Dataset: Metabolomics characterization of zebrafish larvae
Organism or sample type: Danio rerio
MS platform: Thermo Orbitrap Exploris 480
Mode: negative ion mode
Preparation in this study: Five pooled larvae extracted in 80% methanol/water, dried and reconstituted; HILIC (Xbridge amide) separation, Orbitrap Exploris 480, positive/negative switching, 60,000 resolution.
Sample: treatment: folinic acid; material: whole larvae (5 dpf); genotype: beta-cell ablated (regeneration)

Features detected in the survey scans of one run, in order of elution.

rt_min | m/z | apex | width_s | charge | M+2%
4.00 | 153.869 | 1.5e5 | 15 | - | -
4.00 | 155.866 | 1.1e5 | 10 | - | -
4.00 | 280.036 | 9.1e4 | 9 | - | -
4.00 | 260.041 | 7.0e4 | 37 | - | -
4.01 | 162.023 | 2.0e5 | 16 | - | -
4.01 | 160.038 | 7.1e4 | 24 | - | -
4.07 | 116.929 | 5.1e5 | 17 | - | -
4.07 | 893.544 | 3.4e5 | 14 | 1 | -
4.07 | 896.544 | 1.7e5 | 10 | 1 | -
4.07 | 158.082 | 9.1e4 | 18 | - | -
4.07 | 829.607 | 8.1e4 | 34 | - | -
4.07 | 438.299 | 7.7e4 | 8 | - | -
4.08 | 117.056 | 5.0e5 | 26 | - | -
4.08 | 79.030 | 4.4e5 | 9 | - | -
4.08 | 166.051 | 3.2e5 | 15 | 1 | -
4.08 | 95.025 | 2.6e5 | 3 | - | -
4.08 | 115.040 | 1.7e5 | 19 | - | -
4.08 | 105.038 | 9.8e4 | 50 | - | -
4.09 | 166.103 | 5.7e5 | 16 | - | -
4.09 | 234.080 | 3.1e5 | 36 | - | -
4.09 | 141.019 | 1.9e5 | 6 | - | -
4.09 | 106.041 | 1.5e5 | 83 | - | -
4.09 | 165.099 | 6.8e4 | 17 | - | -
4.13 | 869.544 | 8.2e4 | 17 | - | -
4.13 | 161.046 | 6.9e4 | 90 | - | -
4.14 | 88.004 | 4.6e5 | 23 | - | -
4.14 | 193.086 | 3.5e5 | 23 | - | -
4.16 | 95.025 | 2.3e5 | 4 | - | -
4.16 | 187.072 | 6.8e4 | 16 | - | -
4.16 | 148.092 | 5.9e4 | 25 | - | -
4.17 | 101.024 | 4.6e5 | 18 | 1 | -
4.17 | 117.056 | 3.9e5 | 20 | - | -
4.17 | 141.019 | 1.6e5 | 5 | - | -
4.17 | 159.030 | 1.4e5 | 38 | - | -
4.17 | 263.044 | 1.1e5 | 17 | - | -
4.17 | 131.010 | 1.0e5 | 11 | - | -
4.18 | 94.981 | 9.0e4 | 13 | - | -
4.23 | 141.020 | 1.6e5 | 26 | - | -
4.24 | 103.015 | 1.0e5 | 14 | - | -
4.24 | 313.079 | 8.9e4 | 24 | - | -
4.24 | 227.067 | 7.2e4 | 15 | - | -
4.25 | 277.086 | 1.4e5 | 27 | - | -
4.26 | 79.030 | 5.6e5 | 8 | - | -
4.28 | 219.051 | 2.4e5 | 39 | - | -
4.28 | 165.041 | 2.2e5 | 24 | - | -
4.30 | 239.060 | 7.5e4 | 29 | - | -
4.33 | 158.021 | 1.2e5 | 17 | - | -
4.33 | 259.130 | 6.9e4 | 20 | - | -
4.34 | 221.039 | 1.9e5 | 99 | - | -
4.35 | 201.027 | 2.7e5 | 16 | - | -
4.35 | 201.040 | 2.1e5 | 46 | - | -
4.35 | 171.030 | 9.6e4 | 34 | - | -
4.35 | 174.964 | 8.1e4 | 19 | - | -
4.35 | 162.982 | 6.4e4 | 43 | - | -
4.36 | 243.033 | 2.8e5 | 31 | 1 | -
4.36 | 272.037 | 2.4e5 | 14 | - | -
4.36 | 237.017 | 1.2e5 | 37 | - | -
4.36 | 115.015 | 1.1e5 | 19 | - | -
4.36 | 194.906 | 7.9e4 | 6 | - | -
4.36 | 271.043 | 7.3e4 | 10 | - | -
4.36 | 266.015 | 6.9e4 | 16 | - | -
4.38 | 201.113 | 3.8e5 | 23 | - | -
4.38 | 259.112 | 1.2e5 | 39 | - | -
4.38 | 231.069 | 6.7e4 | 13 | - | -
4.40 | 116.929 | 5.6e5 | 18 | - | -
4.40 | 469.134 | 5.1e5 | 13 | 1 | -
4.40 | 297.059 | 3.1e5 | 18 | - | -
4.40 | 352.043 | 1.6e5 | 25 | - | -
4.40 | 80.002 | 1.1e5 | 92 | - | -
4.41 | 270.040 | 6.0e5 | 16 | - | -
4.41 | 235.060 | 4.4e5 | 20 | - | -
4.41 | 332.058 | 2.8e5 | 21 | - | -
4.41 | 822.533 | 7.5e4 | 11 | - | -
4.41 | 820.533 | 7.1e4 | 25 | - | -
4.41 | 244.985 | 6.9e4 | 17 | - | -
4.41 | 354.040 | 6.2e4 | 30 | - | -
4.43 | 88.004 | 4.9e5 | 11 | - | -
4.44 | 236.069 | 1.9e5 | 16 | - | -
4.44 | 215.073 | 1.2e5 | 22 | - | -
4.44 | 331.065 | 1.0e5 | 18 | - | -
4.44 | 158.940 | 7.0e4 | 16 | - | -
4.45 | 819.529 | 1.1e5 | 32 | - | -
4.47 | 280.031 | 8.6e4 | 23 | - | -
4.48 | 85.029 | 2.9e5 | 11 | - | -
4.48 | 420.098 | 2.5e5 | 16 | - | -
4.48 | 161.936 | 2.0e5 | 18 | - | -
4.48 | 234.051 | 1.7e5 | 20 | - | -
4.48 | 191.108 | 1.6e5 | 141 | - | -
4.48 | 357.080 | 1.4e5 | 13 | - | -
4.48 | 635.195 | 1.1e5 | 15 | - | -
4.48 | 528.149 | 9.2e4 | 3 | - | -
4.48 | 343.061 | 7.7e4 | 28 | - | -
4.48 | 117.019 | 7.2e4 | 33 | - | -
4.48 | 302.051 | 6.1e4 | 9 | - | -
4.49 | 862.560 | 9.0e4 | 28 | 1 | -
4.49 | 611.157 | 7.7e4 | 25 | - | -
4.49 | 178.037 | 7.5e4 | 23 | - | -
4.49 | 588.169 | 7.4e4 | 9 | - | -
4.50 | 210.983 | 9.4e4 | 28 | - | -
4.51 | 99.009 | 6.5e5 | 12 | - | -
4.51 | 122.025 | 1.8e5 | 16 | - | -
4.51 | 244.046 | 9.0e4 | 8 | - | -
4.51 | 480.120 | 7.6e4 | 17 | - | -
4.52 | 126.965 | 3.3e5 | 227 | - | -
4.52 | 294.062 | 3.2e5 | 28 | - | -
4.52 | 229.997 | 1.8e5 | 28 | 1 | -
4.52 | 175.042 | 6.4e4 | 28 | - | -
4.52 | 564.344 | 6.3e4 | 20 | - | -
4.53 | 79.030 | 5.4e5 | 15 | - | -
4.53 | 362.072 | 3.1e5 | 30 | 1 | -
4.53 | 281.249 | 2.9e5 | 129 | - | -
4.53 | 73.522 | 1.3e5 | 28 | - | -
4.53 | 222.063 | 9.2e4 | 25 | - | -
4.53 | 849.546 | 9.1e4 | 28 | - | -
4.53 | 895.558 | 8.6e4 | 49 | - | -
4.53 | 204.942 | 7.9e4 | 20 | - | -
4.53 | 420.080 | 7.6e4 | 16 | - | -
4.54 | 110.976 | 4.0e5 | 3 | - | -
4.54 | 80.965 | 4.0e5 | 3 | - | -
4.54 | 159.939 | 2.8e5 | 23 | - | -
4.54 | 338.074 | 7.6e4 | 15 | - | -
4.58 | 848.545 | 1.9e5 | 37 | - | -
4.58 | 376.087 | 9.3e4 | 14 | - | -
4.59 | 88.004 | 4.5e5 | 3 | - | -
4.59 | 845.544 | 3.2e5 | 43 | - | -
4.59 | 197.046 | 6.3e4 | 37 | - | -
4.60 | 254.015 | 2.7e5 | 37 | - | -
4.60 | 103.015 | 1.2e5 | 24 | - | -
4.60 | 105.017 | 7.5e4 | 21 | - | -
4.60 | 188.952 | 7.2e4 | 92 | - | -
4.61 | 79.030 | 4.9e5 | 7 | - | -
4.61 | 377.055 | 8.3e4 | 27 | - | -
4.63 | 294.056 | 1.1e5 | 14 | - | -
4.63 | 206.068 | 7.5e4 | 19 | - | -
4.65 | 282.252 | 8.1e4 | 50 | - | -
4.65 | 428.049 | 6.4e4 | 7 | - | -
4.65 | 244.985 | 6.4e4 | 23 | - | -
4.66 | 406.067 | 6.9e5 | 12 | 1 | -
4.66 | 99.009 | 6.8e5 | 3 | - | -
4.66 | 315.003 | 1.1e5 | 12 | - | -
4.66 | 347.028 | 9.0e4 | 14 | - | -
4.66 | 760.492 | 7.3e4 | 37 | 1 | -
4.67 | 189.034 | 1.5e5 | 22 | - | -
4.67 | 237.025 | 8.9e4 | 22 | - | -
4.67 | 112.972 | 6.9e4 | 12 | - | -
4.67 | 82.961 | 6.7e4 | 12 | - | -
4.68 | 171.030 | 6.7e4 | 7 | - | -
4.70 | 109.041 | 2.2e5 | 18 | - | -
4.70 | 196.045 | 1.3e5 | 17 | - | -
4.70 | 486.111 | 7.9e4 | 21 | - | -
4.71 | 303.003 | 3.4e5 | 12 | 1 | -
4.71 | 237.055 | 1.0e5 | 18 | - | -
4.71 | 189.004 | 6.6e4 | 20 | - | -
4.72 | 194.906 | 7.0e4 | 3 | - | -
4.74 | 295.067 | 1.6e5 | 33 | - | -
4.75 | 228.000 | 5.1e5 | 33 | - | -
4.75 | 116.929 | 4.7e5 | 18 | - | -
4.75 | 111.009 | 3.3e5 | 19 | 1 | -
4.75 | 191.020 | 3.2e5 | 53 | 1 | -
4.75 | 234.026 | 2.1e5 | 30 | - | -
4.75 | 208.986 | 2.1e5 | 38 | - | -
4.75 | 103.004 | 2.0e5 | 52 | - | -
4.75 | 846.548 | 1.7e5 | 37 | - | -
4.75 | 71.014 | 1.4e5 | 35 | - | -
4.75 | 468.101 | 1.1e5 | 22 | - | -
4.75 | 287.036 | 7.6e4 | 39 | - | -
4.76 | 142.999 | 2.5e5 | 36 | - | -
4.76 | 145.014 | 1.3e5 | 38 | - | -
4.76 | 83.014 | 5.9e4 | 28 | - | -
4.77 | 216.015 | 3.2e5 | 23 | 1 | -
4.77 | 95.025 | 3.1e5 | 62 | - | -
4.77 | 200.998 | 8.8e4 | 20 | - | -
4.77 | 219.015 | 8.2e4 | 19 | - | -
4.78 | 171.030 | 6.8e4 | 5 | - | -
4.79 | 269.106 | 7.5e4 | 19 | - | -
4.79 | 277.057 | 6.1e4 | 21 | - | -
4.81 | 80.965 | 4.2e5 | 3 | - | -
4.81 | 111.009 | 3.2e5 | 20 | - | -
4.83 | 112.988 | 2.7e5 | 34 | - | -
4.83 | 115.004 | 8.4e4 | 31 | - | -
4.83 | 295.031 | 6.7e4 | 27 | - | -
4.86 | 149.064 | 8.9e4 | 16 | - | -
4.87 | 133.060 | 1.6e5 | 18 | - | -
4.87 | 172.098 | 1.5e5 | 20 | - | -
4.88 | 343.098 | 8.2e4 | 14 | - | -
4.89 | 88.004 | 4.7e5 | 50 | - | -
4.89 | 150.067 | 4.2e5 | 16 | - | -
4.89 | 278.090 | 3.1e5 | 29 | - | -
4.89 | 147.959 | 1.1e5 | 96 | - | -
4.91 | 324.060 | 6.3e5 | 33 | 1 | -
4.91 | 349.098 | 2.3e5 | 46 | 1 | -
4.91 | 762.577 | 1.4e5 | 20 | 1 | -
4.91 | 837.525 | 1.1e5 | 28 | - | -
4.91 | 263.140 | 9.5e4 | 17 | - | -
4.91 | 765.576 | 7.8e4 | 12 | - | -
4.91 | 106.078 | 5.9e4 | 17 | - | -
4.92 | 164.035 | 8.9e4 | 20 | - | -
4.94 | 99.009 | 4.6e5 | 4 | - | -
4.96 | 786.508 | 2.9e5 | 31 | 1 | -
4.96 | 874.560 | 2.6e5 | 22 | - | -
